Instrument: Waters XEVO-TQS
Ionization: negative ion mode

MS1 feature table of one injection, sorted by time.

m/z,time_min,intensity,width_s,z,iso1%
292.697,3.97,1.5e6,18,-,-
223.044,3.97,1.5e6,16,-,-
201.150,4.02,5.1e6,42,-,-
200.445,4.02,3.1e6,42,-,-
208.064,4.02,3.0e6,55,-,-
305.116,4.02,2.7e6,24,-,-
217.795,4.02,2.2e6,42,-,-
128.037,4.02,2.1e6,37,-,-
222.916,4.02,1.6e6,21,-,-
451.198,4.06,5.9e6,8,-,-
336.740,4.06,5.5e6,24,-,-
158.832,4.06,4.6e6,18,-,-
336.996,4.06,3.6e6,24,-,-
337.316,4.06,2.1e6,26,-,-
181.047,4.10,3.0e6,21,-,-
180.983,4.10,2.7e6,16,-,-
381.103,4.10,2.6e6,18,-,-
180.727,4.10,1.9e6,24,-,-
218.883,4.10,1.9e6,26,-,-
127.717,4.10,1.7e6,34,-,-
125.540,4.15,7.0e6,47,-,-
200.701,4.15,6.4e6,37,-,-
201.086,4.15,5.4e6,42,-,-
211.073,4.15,4.9e6,24,-,-
298.650,4.15,4.4e6,34,-,-
217.987,4.15,4.0e6,11,-,-
298.906,4.15,3.8e6,32,-,-
125.348,4.15,3.6e6,45,-,-
126.244,4.15,3.3e6,34,-,-
299.226,4.15,3.1e6,45,-,-
298.586,4.15,3.1e6,32,-,-
299.098,4.15,2.8e6,37,-,-
217.475,4.15,2.5e6,37,-,-
214.402,4.19,6.9e6,26,-,-
201.022,4.19,6.3e6,40,-,-
200.894,4.19,6.1e6,42,-,-
205.375,4.19,5.4e6,53,-,-
204.223,4.19,4.8e6,42,-,-
116.384,4.19,4.5e6,47,-,-
207.808,4.19,3.4e6,50,-,-
201.342,4.19,3.1e6,34,-,-
298.522,4.19,3.0e6,40,-,-
211.393,4.19,2.2e6,37,-,-
380.783,4.19,2.2e6,16,-,-
326.177,4.19,2.2e6,21,-,-
207.488,4.19,2.2e6,18,-,-
204.287,4.19,2.2e6,42,-,-
127.909,4.19,2.2e6,45,-,-
201.406,4.19,2.1e6,42,-,-
380.847,4.19,1.9e6,18,-,-
61.515,4.19,1.8e6,16,-,-
219.011,4.19,1.6e6,32,-,-
200.958,4.24,7.4e6,42,-,-
200.829,4.24,6.3e6,42,-,-
212.353,4.24,5.4e6,24,-,-
200.637,4.24,4.9e6,42,-,-
201.214,4.24,4.9e6,45,-,-
213.121,4.24,4.9e6,61,-,-
114.336,4.24,4.6e6,105,-,-
201.278,4.24,4.6e6,45,-,-
212.289,4.24,4.4e6,24,-,-
214.274,4.24,3.8e6,69,-,-
216.322,4.24,3.7e6,45,-,-
200.573,4.24,3.6e6,47,-,-
200.509,4.24,3.4e6,40,-,-
212.225,4.24,3.3e6,32,-,-
207.872,4.24,3.2e6,55,-,-
207.552,4.24,3.0e6,53,-,-
210.561,4.24,2.8e6,45,-,-
325.537,4.24,2.6e6,26,-,-
217.667,4.24,2.6e6,13,-,-
303.772,4.24,2.5e6,18,-,-
298.394,4.24,2.2e6,21,-,-
256.078,4.24,1.9e6,24,-,-
221.316,4.24,1.5e6,21,-,-
217.411,4.28,5.4e6,42,-,-
210.689,4.28,4.0e6,21,-,-
298.778,4.28,3.4e6,47,-,-
207.680,4.28,3.4e6,47,-,-
205.247,4.28,3.3e6,29,-,-
207.936,4.28,3.2e6,34,-,-
207.744,4.28,3.1e6,58,-,-
310.493,4.28,2.7e6,21,-,-
218.115,4.28,2.6e6,45,-,-
218.051,4.28,2.5e6,37,-,-
213.057,4.32,7.5e6,61,-,-
213.249,4.32,2.9e6,13,-,-
208.128,4.32,2.4e6,21,-,-
296.794,4.32,2.4e6,18,-,-
216.258,4.32,2.2e6,18,-,-
127.973,4.32,2.2e6,45,-,-
312.030,4.32,1.8e6,16,-,-
174.773,4.32,1.7e6,24,-,-
338.533,4.32,1.6e6,24,-,-
325.985,4.32,1.5e6,21,-,-
202.814,4.32,1.5e6,32,-,-
115.296,4.37,7.3e6,92,-,-
215.106,4.37,6.8e6,26,-,-
206.143,4.37,6.7e6,32,-,-
203.326,4.37,6.7e6,47,-,-
206.207,4.37,5.2e6,42,-,-
298.458,4.37,3.0e6,37,-,-
223.749,4.37,3.0e6,24,-,-
146.987,4.37,2.7e6,21,-,-
146.859,4.37,2.5e6,16,-,-
314.782,4.37,2.4e6,18,-,-
292.825,4.37,2.4e6,16,-,-
206.271,4.37,2.3e6,18,-,-
134.887,4.37,2.2e6,13,-,-
296.602,4.37,2.1e6,21,-,-
201.918,4.37,2.0e6,32,-,-
296.730,4.37,1.9e6,21,-,-
127.845,4.37,1.9e6,42,-,-
325.921,4.37,1.8e6,16,-,-
225.541,4.37,1.7e6,16,-,-
117.345,4.37,1.6e6,18,-,-
203.262,4.41,4.4e6,74,-,-
215.234,4.41,3.7e6,24,-,-
303.964,4.41,3.3e6,13,-,-
303.516,4.41,3.2e6,18,-,-
61.899,4.41,3.0e6,24,-,-
212.161,4.41,2.9e6,21,-,-
214.210,4.41,2.9e6,21,-,-
294.553,4.41,2.8e6,21,-,-
303.451,4.41,2.6e6,18,-,-
303.259,4.41,2.4e6,18,-,-
225.861,4.41,2.3e6,16,-,-
218.243,4.41,2.2e6,18,-,-
312.478,4.41,2.0e6,18,-,-
175.093,4.41,1.8e6,21,-,-
214.338,4.46,7.6e6,26,-,-
61.707,4.46,5.0e6,16,-,-
223.557,4.46,3.5e6,16,-,-
61.643,4.46,3.5e6,24,-,-
62.091,4.46,3.4e6,24,-,-
223.685,4.46,2.8e6,26,-,-
203.198,4.46,2.7e6,45,-,-
297.178,4.46,2.3e6,24,-,-
294.745,4.46,2.3e6,18,-,-
116.448,4.50,6.7e6,126,-,-
223.813,4.50,3.7e6,26,-,-
339.493,4.50,2.9e6,26,-,-
58.442,4.59,4.9e6,179,-,-
364.715,4.59,2.3e6,18,-,-
738.537,4.63,6.2e6,11,-,-
574.739,4.67,7.4e6,13,-,-
574.867,4.67,7.1e6,11,-,-
345.062,4.67,6.3e6,13,-,-
59.338,4.67,6.2e6,87,-,-
574.675,4.67,6.0e6,11,-,-
738.409,4.67,5.7e6,11,-,-
574.803,4.67,5.7e6,11,-,-
426.809,4.67,5.2e6,16,-,-
575.059,4.67,5.1e6,16,-,-
344.934,4.67,4.7e6,11,-,-
345.190,4.67,4.6e6,13,-,-
426.681,4.67,4.3e6,11,-,-
380.655,4.67,3.7e6,24,-,-
364.779,4.67,3.3e6,16,-,-
365.099,4.67,3.0e6,18,-,-
324.833,4.76,5.6e6,26,-,-
150.829,4.76,3.3e6,63,-,-
178.934,4.81,7.3e6,34,-,-
179.126,4.81,6.8e6,37,-,-
150.893,4.81,3.4e6,26,-,-
151.021,4.81,3.3e6,29,-,-
150.445,4.81,3.1e6,16,-,-
449.725,4.81,2.6e6,95,-,-
297.114,4.81,2.6e6,50,-,-
477.955,4.81,2.3e6,29,-,-
125.988,4.85,7.0e6,40,-,-
123.491,4.85,5.6e6,82,-,-
178.678,4.85,5.6e6,55,-,-
179.190,4.85,5.5e6,82,-,-
212.993,4.85,5.2e6,29,-,-
151.149,4.85,2.9e6,111,-,-
284.310,4.85,2.7e6,90,-,-
203.390,4.89,7.5e6,148,-,-
204.159,4.89,7.3e6,174,-,-
178.870,4.89,7.2e6,42,-,-
123.683,4.89,6.9e6,63,-,-
205.311,4.89,5.7e6,26,-,-
146.923,4.89,4.5e6,8,-,-
178.550,4.89,4.3e6,24,-,-
450.494,4.89,3.7e6,16,-,-
200.573,4.89,3.3e6,84,-,-
201.342,4.89,3.0e6,40,-,-
125.348,4.89,2.9e6,26,-,-
208.192,4.89,2.8e6,24,-,-
256.142,4.89,2.7e6,47,-,-
478.339,4.89,2.6e6,116,-,-
478.595,4.89,2.2e6,71,-,-
293.017,4.89,2.1e6,21,-,-
125.924,4.94,7.2e6,74,-,-
178.742,4.94,6.2e6,84,-,-
283.542,4.94,6.0e6,66,-,-
212.353,4.94,4.5e6,61,-,-
283.670,4.94,4.2e6,108,-,-
123.363,4.94,3.5e6,69,-,-
203.198,4.94,3.4e6,47,-,-
